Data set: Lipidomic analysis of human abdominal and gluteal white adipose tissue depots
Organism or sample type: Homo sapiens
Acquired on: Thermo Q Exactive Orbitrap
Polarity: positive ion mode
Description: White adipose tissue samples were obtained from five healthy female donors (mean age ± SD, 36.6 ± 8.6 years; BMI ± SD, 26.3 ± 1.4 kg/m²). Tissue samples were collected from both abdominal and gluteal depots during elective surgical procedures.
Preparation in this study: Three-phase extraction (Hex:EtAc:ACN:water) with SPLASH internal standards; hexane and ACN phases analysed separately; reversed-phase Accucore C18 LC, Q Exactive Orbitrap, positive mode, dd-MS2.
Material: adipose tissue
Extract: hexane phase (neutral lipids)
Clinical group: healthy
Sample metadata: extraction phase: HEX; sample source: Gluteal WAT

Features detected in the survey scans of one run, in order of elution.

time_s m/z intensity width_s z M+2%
1218 857.7632 2.9e6 13 - -
1220 874.7877 2.9e9 16 1 19
1220 575.5045 1.4e7 16 1 -
1223 603.5361 6.1e6 18 1 -
1223 875.6245 1.9e6 10 - -
1226 905.7561 1.1e7 16 1 23
1226 900.7282 9.1e6 13 1 -
1228 900.8019 1.8e9 16 1 21
1228 848.9046 1.8e6 19 - -
1231 848.7719 1.4e9 16 1 18
1231 855.7313 2.2e6 16 - -
1231 831.7429 1.8e6 11 - -
1234 549.4889 7.6e6 32 - -
1234 602.5237 2.5e6 34 - -
1239 874.7181 1.3e7 21 1 -
1239 577.5203 5.8e6 47 - -
1239 874.6728 5.0e6 26 - -
1239 857.7616 3.4e6 16 1 46
1239 874.6480 2.9e6 21 - -
1242 874.8761 1.4e7 24 1 24
1242 874.8578 1.0e7 24 - -
1242 601.5201 5.7e6 34 - -
1242 874.9015 5.1e6 24 - -
1244 822.7562 7.5e8 18 1 17
1244 550.4921 3.2e6 34 1 -
1244 875.6244 2.2e6 21 - -
1244 874.6232 1.9e6 24 - -
1247 879.7412 1.8e7 31 1 23
1247 827.7105 7.8e6 24 1 22
1247 901.8978 2.1e6 18 - -
1249 848.6868 8.2e6 13 1 16
1249 848.7050 4.5e6 13 - -
1252 853.7270 1.4e7 21 1 20
1252 551.5046 4.3e6 18 1 -
1252 938.8148 3.1e6 18 1 -
1252 856.7748 2.1e6 18 - -
1255 888.8022 5.0e8 26 1 21
1255 796.7403 2.9e8 13 1 16
1255 952.8330 5.8e7 29 1 26
1255 523.4729 5.8e6 26 1 10
